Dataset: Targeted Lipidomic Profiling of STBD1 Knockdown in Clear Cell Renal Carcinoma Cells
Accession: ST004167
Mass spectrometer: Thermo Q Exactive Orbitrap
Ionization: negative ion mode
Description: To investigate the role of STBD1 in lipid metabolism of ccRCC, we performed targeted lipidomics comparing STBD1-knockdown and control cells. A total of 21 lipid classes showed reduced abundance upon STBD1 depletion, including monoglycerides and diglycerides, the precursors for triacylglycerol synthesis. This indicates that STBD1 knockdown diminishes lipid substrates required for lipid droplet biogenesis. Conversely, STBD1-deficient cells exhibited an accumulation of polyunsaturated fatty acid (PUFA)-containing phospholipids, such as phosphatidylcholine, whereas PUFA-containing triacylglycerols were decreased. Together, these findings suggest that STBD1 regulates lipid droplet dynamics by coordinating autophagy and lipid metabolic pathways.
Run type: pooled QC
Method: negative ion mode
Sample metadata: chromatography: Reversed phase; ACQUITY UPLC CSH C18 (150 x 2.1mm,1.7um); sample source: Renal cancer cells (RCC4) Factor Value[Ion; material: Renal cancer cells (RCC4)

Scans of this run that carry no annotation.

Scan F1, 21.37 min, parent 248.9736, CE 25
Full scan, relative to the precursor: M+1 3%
248.9731 100%;
112.9843 1%

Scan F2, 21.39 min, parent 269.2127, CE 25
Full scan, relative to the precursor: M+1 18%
269.2126 100%;
219.2854 10%;
97.4773 15%;
84.3904 9%;
78.1715 10%

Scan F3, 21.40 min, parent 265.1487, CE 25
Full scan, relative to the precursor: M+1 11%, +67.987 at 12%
265.1476 100%;
216.7848 17%;
183.1695 15%;
136.1156 15%;
75.9489 15%

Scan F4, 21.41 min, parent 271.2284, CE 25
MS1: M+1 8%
271.2274 100%;
264.7665 20%

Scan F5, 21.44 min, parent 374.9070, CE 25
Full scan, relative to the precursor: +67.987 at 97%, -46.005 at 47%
360.4818 31%;
328.9179 29%;
318.5023 29%;
243.6843 28%;
112.9834 32%;
102.9547 100%;
97.4801 57%

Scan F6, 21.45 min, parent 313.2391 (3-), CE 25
478.1120 28%;
313.2386 100%;
285.2127 42%;
248.9739 48%;
244.8970 97%;
242.9640 28%;
179.9059 28%;
176.9096 35%;
114.9348 43%;
113.9812 35%;
101.2563 27%;
97.4782 38%;
88.1591 27%;
80.3161 28%;
75.0068 75%

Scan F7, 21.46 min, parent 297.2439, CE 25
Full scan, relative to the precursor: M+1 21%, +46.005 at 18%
297.2439 100%;
97.4794 75%

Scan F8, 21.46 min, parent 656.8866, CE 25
600.4576 27%;
575.7984 100%;
520.8433 33%;
371.1915 27%;
316.9470 43%;
266.2780 25%;
248.9602 71%;
95.9816 29%

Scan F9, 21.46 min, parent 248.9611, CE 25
112.9844 100%

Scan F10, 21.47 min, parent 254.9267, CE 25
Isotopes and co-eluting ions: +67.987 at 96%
186.9402 100%;
112.9840 6%;
78.9569 10%

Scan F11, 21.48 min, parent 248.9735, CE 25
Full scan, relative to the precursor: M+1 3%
248.9732 100%;
112.9844 1%

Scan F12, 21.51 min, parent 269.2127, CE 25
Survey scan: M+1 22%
269.2122 100%;
184.2128 9%;
132.9782 11%

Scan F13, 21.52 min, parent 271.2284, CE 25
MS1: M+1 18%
271.2280 100%;
99.0134 14%;
97.4822 15%

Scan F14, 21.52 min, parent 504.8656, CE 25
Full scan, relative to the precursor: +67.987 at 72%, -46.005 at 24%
303.2650 29%;
245.3589 27%;
187.7885 28%;
174.9554 34%;
140.3255 26%;
97.4793 100%

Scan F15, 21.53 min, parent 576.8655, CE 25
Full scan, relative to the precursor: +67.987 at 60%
304.9136 83%;
259.4863 75%;
153.4520 72%;
97.4776 100%;
91.8643 90%

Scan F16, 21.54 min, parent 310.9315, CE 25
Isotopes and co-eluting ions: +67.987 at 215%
174.9555 100%;
146.9599 8%

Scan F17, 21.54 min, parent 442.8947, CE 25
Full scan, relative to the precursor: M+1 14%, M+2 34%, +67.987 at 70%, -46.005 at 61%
422.4248 32%;
250.1636 33%;
249.4301 32%;
215.4804 37%;
176.7780 41%;
135.7016 37%;
102.9551 100%;
100.6746 41%;
97.4781 58%

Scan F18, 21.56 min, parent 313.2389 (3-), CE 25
313.2390 85%;
281.6082 31%;
269.6385 30%;
262.2163 32%;
248.9723 62%;
244.8979 54%;
214.6836 28%;
158.4987 28%;
134.8592 26%;
118.0687 28%;
114.9349 58%;
97.4793 50%;
75.0067 100%

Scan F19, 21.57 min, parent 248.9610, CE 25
112.9844 100%

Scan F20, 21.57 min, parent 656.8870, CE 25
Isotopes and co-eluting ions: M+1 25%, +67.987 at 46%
450.1794 40%;
404.2152 50%;
320.0065 42%;
316.9493 55%;
248.9599 66%;
112.9843 100%

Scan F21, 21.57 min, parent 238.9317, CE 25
221.1508 18%;
195.1382 19%;
166.0135 15%;
150.8994 16%;
102.9558 100%;
78.9574 19%

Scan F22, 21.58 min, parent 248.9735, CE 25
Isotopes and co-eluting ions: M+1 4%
248.9732 100%;
112.9844 1%

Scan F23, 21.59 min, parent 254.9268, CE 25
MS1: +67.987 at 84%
193.2287 6%;
186.9402 100%;
78.9570 13%

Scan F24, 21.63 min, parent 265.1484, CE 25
265.1479 100%;
154.2915 11%;
97.4752 13%;
89.7461 10%;
82.2164 9%

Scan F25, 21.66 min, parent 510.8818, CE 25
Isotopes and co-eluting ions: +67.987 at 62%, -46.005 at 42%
404.4984 78%;
352.1774 67%;
338.0799 71%;
292.2326 66%;
238.9312 100%;
130.1265 74%;
112.9838 76%;
102.9554 100%

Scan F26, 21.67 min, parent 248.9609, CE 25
112.9843 100%

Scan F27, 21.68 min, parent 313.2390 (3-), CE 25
596.6902 31%;
313.2391 100%;
248.9737 51%;
244.8981 71%;
203.3105 24%;
132.2724 24%;
114.9349 53%;
97.4792 47%;
75.0068 70%

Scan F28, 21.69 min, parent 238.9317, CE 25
233.7457 16%;
195.1754 18%;
130.0990 18%;
112.9840 22%;
102.9554 100%;
88.0115 17%

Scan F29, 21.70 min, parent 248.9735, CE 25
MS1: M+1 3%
248.9732 100%;
112.9844 1%

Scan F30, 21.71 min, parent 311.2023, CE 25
311.1977 45%;
223.8461 8%;
193.2328 7%;
174.9554 100%;
146.9603 13%;
75.9825 7%
